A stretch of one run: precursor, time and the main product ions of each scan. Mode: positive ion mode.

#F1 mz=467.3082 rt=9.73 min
133.0857 11
143.1045 14
144.0768 12
283.2630 12
333.1947 8
464.7962 10
467.3073 100

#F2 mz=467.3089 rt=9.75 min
133.0848 25
143.1054 23
283.2619 46
467.3090 100

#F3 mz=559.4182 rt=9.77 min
311.3002 2
559.4172 100

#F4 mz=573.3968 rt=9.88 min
311.2896 5
571.4171 5
573.3948 100

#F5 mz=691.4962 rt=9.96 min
691.4944 100

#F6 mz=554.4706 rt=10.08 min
133.0872 6
177.1116 4
199.1333 78
200.1365 7
311.2951 100
312.2982 20
313.3001 3
327.2018 3
554.4771 27

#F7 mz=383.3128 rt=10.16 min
214.2520 4
215.2542 1
368.3845 1
383.3122 100

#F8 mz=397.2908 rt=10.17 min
214.2526 15
228.2692 27
311.2935 8
339.3259 5
397.2913 100

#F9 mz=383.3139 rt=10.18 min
214.2508 2
215.2548 1
383.3134 100

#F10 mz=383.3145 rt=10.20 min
214.2520 3
215.2561 1
368.3928 1
383.3137 100

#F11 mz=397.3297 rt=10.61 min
214.2539 2
228.2677 3
311.2946 2
352.3876 1
382.4027 2
397.3296 100

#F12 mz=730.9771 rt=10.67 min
133.0856 14
144.0762 8
166.0902 17
177.1087 11
730.9747 100

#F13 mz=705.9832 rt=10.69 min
133.0858 95
144.0770 71
166.0887 36
177.1115 100
188.1013 35
221.1376 61
333.1864 36
421.2407 35

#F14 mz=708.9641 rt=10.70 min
133.0872 7
144.0776 13
166.0869 7
177.1117 5
188.1027 5
232.1249 5
485.3442 5
708.9612 100

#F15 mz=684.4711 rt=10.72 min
133.0852 100
144.0764 92
166.0889 45
177.1108 79
188.1030 53
210.1145 22
221.1359 57
314.7434 24
333.1852 21
341.3488 22
421.2432 31
457.3139 21

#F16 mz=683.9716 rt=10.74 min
117.0885 50
133.0875 100
144.0774 66
166.0895 84
175.1017 39
177.1116 98
221.1364 62
232.1273 48
333.1891 42
377.2141 78

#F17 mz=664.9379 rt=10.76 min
133.0846 10
144.0751 5
166.0905 4
177.1132 4
188.1019 5
210.1200 4
221.1361 3
375.1914 4
377.2145 4
378.2119 3
664.9375 100

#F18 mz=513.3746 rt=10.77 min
157.1233 5
171.1353 8
185.1531 6
311.2922 14
312.2955 4
511.3949 6
513.3737 100

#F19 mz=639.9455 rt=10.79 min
133.0856 100
144.0759 65
166.0919 56
177.1137 78
188.1020 39
210.1150 24
232.1262 39
283.2680 26
333.1860 62
377.2170 46
499.3555 23

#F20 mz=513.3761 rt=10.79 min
157.1231 7
158.1265 3
283.2665 3
311.2916 7
511.3938 7
513.3747 100

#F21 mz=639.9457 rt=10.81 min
124.0791 59
133.0833 60
144.0742 100
166.0894 40
177.1120 74
188.1021 64
210.1116 37

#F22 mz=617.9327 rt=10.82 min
133.0860 53
134.0873 12
144.0771 40
155.0982 14
166.0898 32
177.1120 50
188.1052 13
210.1153 12
219.1228 13
221.1355 12
232.1270 14
333.1940 23
377.2150 20
523.2628 22
613.3405 15
615.4406 100

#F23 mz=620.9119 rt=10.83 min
133.0889 7
144.0724 7
166.0878 6
177.1122 8
188.1028 5
255.2314 4
333.1871 4
377.2122 4
421.2421 4
620.9102 100

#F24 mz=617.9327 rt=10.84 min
102.0690 28
124.0785 27
133.0858 100
134.0868 22
144.0774 48
166.0885 29
177.1121 55
188.1036 41
377.2146 24
421.2419 33
427.3036 23
615.4441 81

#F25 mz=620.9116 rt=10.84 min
133.0854 5
144.0756 13
166.0880 5
177.1126 8
188.1003 5
255.2291 12
421.2423 5
620.9126 100

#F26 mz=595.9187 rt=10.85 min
124.0801 26
133.0868 86
134.0921 43
144.0769 30
166.0881 47
177.1107 100
188.1032 47
210.1137 32
311.2919 28
333.1859 42
377.2094 47
421.2408 33
455.3183 27
513.3759 30
569.3092 43

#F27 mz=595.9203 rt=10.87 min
102.0654 29
133.0865 100
144.0771 49
166.0887 51
177.1119 74
188.1029 62
221.1436 35
241.1806 27
311.2990 26
333.1879 22
377.2097 61
421.2350 21
525.2952 27

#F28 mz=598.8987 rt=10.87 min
121.0270 7
133.0853 7
144.0768 14
165.0550 13
166.0880 7
177.1160 10
188.0992 8
311.2968 8
333.1783 9
598.8978 100

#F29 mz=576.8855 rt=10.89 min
133.0873 18
144.0776 10
166.0863 9
177.1160 15
576.8838 100

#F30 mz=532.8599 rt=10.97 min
133.0855 15
144.0798 11
177.1100 13
377.2070 11
525.2928 9
532.8574 100

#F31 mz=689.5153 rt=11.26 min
687.4822 4
689.5169 100

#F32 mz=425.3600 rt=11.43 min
214.2514 2
215.2525 1
228.2688 7
242.2860 3
256.2967 2
425.3597 100

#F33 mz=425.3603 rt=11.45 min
214.2531 4
226.2522 2
228.2680 9
242.2838 9
256.2985 4
425.3590 100

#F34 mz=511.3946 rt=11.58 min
511.3963 100

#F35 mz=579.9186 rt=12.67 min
227.1982 12
255.2316 100
256.2337 15
269.2451 3
283.2627 88
284.2647 13
311.2927 9

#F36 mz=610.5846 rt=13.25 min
255.2355 23
256.2359 5
283.2673 100
284.2693 30
311.2986 22
312.3039 6
610.5828 24

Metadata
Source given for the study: Homo sapiens
Mass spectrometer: maXis
Material: child mattress dust
Health: no asthma
Title: Mattress Dust
Repository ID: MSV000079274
